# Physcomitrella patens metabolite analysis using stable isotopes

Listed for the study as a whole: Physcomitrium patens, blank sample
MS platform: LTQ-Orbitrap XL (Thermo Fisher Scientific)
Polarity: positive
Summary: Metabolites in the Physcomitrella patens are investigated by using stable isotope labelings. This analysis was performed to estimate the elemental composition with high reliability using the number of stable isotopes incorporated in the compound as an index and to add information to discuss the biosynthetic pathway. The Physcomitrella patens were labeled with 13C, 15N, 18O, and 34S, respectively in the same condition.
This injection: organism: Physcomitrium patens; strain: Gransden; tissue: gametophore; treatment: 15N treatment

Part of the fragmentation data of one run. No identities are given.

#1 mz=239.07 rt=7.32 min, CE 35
203.07:27|220.20:16|221.07:100|222.14:10

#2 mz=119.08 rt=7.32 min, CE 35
73.19:100

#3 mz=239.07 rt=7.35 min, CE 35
203.12:26|220.06:12|221.06:100|222.17:8

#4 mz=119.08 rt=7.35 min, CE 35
73.00:100

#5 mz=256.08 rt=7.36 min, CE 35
124.04:100

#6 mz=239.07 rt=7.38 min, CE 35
203.10:27|220.08:11|221.07:100|222.06:9

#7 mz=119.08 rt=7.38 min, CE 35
73.03:100

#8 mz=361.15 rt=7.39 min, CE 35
181.01:7|199.16:10|276.69:7|288.85:17|301.12:5|306.84:11|324.26:28|324.90:100|325.85:10|342.07:22|342.81:98|343.77:11

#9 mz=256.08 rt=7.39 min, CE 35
124.02:100

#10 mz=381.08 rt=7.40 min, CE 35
187.18:24|189.09:4|201.07:39|205.06:9|207.12:11|219.12:35|233.09:15|246.89:10|251.04:100|253.07:19|265.04:5|292.28:4|319.16:6|321.30:6|335.29:8|345.12:14|362.41:14|363.24:73

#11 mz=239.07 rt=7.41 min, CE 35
202.95:30|220.21:16|221.07:100|222.13:9

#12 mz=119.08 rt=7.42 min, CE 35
73.05:100

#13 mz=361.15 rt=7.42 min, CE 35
181.06:5|199.10:10|270.95:4|288.91:9|306.79:12|324.25:15|324.88:79|325.84:7|341.62:6|342.78:100|343.99:5

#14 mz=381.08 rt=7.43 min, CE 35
171.25:4|186.97:21|200.99:60|205.05:10|207.07:7|212.22:7|219.02:65|232.50:6|233.15:24|247.15:8|251.15:100|253.04:15|259.28:6|265.02:6|291.08:7|305.24:4|316.88:6|319.21:4|321.16:5|337.07:5|345.23:17|362.47:17|363.18:79

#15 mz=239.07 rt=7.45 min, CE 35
203.09:28|220.25:18|221.01:100|222.08:10

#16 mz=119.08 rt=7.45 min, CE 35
73.02:100

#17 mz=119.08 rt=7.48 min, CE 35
72.20:8|73.03:100

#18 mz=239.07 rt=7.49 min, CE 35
203.11:22|221.09:100

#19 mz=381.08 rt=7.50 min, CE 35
187.10:10|201.10:32|205.12:6|207.15:4|219.01:34|247.12:5|251.12:42|253.23:9|319.20:5|321.04:7|335.09:5|337.16:13|344.96:10|362.42:10|363.18:100

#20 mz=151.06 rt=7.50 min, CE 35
105.04:36|133.01:100

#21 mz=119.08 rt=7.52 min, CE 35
72.20:9|73.05:100

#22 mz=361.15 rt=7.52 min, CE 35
163.01:4|181.04:5|198.98:9|276.80:7|288.85:15|306.86:12|324.14:23|324.87:96|325.93:9|342.12:23|342.84:100|343.94:8

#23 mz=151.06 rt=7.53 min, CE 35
105.01:36|133.00:100

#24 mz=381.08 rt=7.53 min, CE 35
187.14:15|201.06:24|205.22:5|219.05:38|233.01:5|247.18:6|251.00:44|253.17:6|265.04:4|275.19:6|319.06:9|335.15:8|336.19:4|337.04:7|345.12:12|362.92:100

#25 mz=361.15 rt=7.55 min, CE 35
199.15:4|276.75:4|288.89:9|306.81:10|323.96:11|324.82:90|341.68:6|342.71:100|343.95:4

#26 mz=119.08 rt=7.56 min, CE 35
73.05:100

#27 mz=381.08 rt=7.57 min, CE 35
187.08:7|201.09:21|204.96:5|219.15:28|233.19:7|251.00:23|253.12:6|275.13:11|319.04:12|336.78:10|344.94:13|362.91:100

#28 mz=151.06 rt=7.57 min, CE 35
104.99:34|133.02:100

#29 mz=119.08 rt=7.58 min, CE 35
72.19:8|73.07:100

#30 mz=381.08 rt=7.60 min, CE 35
201.09:13|219.11:17|232.91:5|247.02:4|251.04:16|275.03:9|318.90:6|337.10:8|344.90:11|362.95:100

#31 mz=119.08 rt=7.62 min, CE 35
72.22:10|73.06:100|74.02:4

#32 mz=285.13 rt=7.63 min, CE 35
86.96:21|104.99:100|265.56:7|266.70:59

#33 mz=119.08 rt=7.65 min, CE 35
72.19:9|73.03:100

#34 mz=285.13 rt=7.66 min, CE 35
87.00:22|105.01:100|266.65:76

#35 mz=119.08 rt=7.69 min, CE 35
72.16:6|73.10:100

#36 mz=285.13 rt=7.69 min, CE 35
87.11:23|104.99:100|265.74:8|266.80:63

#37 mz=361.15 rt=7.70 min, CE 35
181.12:6|199.21:5|276.70:6|288.84:14|306.78:9|324.23:17|324.84:73|325.94:11|342.78:100

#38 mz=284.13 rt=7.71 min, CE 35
87.02:20|105.01:100|265.42:5|266.59:59

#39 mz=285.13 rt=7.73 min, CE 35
87.06:19|105.06:100|265.11:4|265.89:7|266.75:57

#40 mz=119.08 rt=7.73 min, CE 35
73.07:100

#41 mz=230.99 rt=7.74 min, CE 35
71.01:24|125.18:7|126.93:12|142.24:13|143.04:100|159.03:6|168.87:10|171.12:17|184.08:5|185.08:34|186.16:23|187.20:51|198.96:5|203.14:9|212.14:4|213.05:28

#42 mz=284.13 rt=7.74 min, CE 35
86.99:18|105.03:100|266.15:21|266.88:42

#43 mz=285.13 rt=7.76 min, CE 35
87.02:22|104.99:100|265.24:5|266.03:7|266.76:63

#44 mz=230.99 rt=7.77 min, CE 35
71.16:20|115.14:6|125.01:8|127.18:5|143.03:100|159.08:4|169.00:15|171.15:10|184.07:4|185.09:32|186.16:21|187.14:35|203.04:8|213.15:26

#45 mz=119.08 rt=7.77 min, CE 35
73.03:100

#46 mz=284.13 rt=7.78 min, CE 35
87.05:19|104.98:100|266.59:58

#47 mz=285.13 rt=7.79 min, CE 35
87.02:19|105.00:100|265.31:5|266.02:8|266.77:58

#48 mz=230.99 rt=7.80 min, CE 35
71.06:14|115.10:6|125.18:5|127.13:9|142.01:8|143.11:100|158.97:6|169.03:9|171.11:9|184.06:4|185.05:27|186.20:30|187.10:30|203.13:8|212.35:8|213.10:22

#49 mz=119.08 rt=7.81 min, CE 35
73.03:100

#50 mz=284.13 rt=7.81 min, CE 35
87.07:20|104.98:100|265.68:7|266.71:58

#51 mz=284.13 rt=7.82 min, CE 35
87.02:24|104.98:100|265.21:11|266.62:60
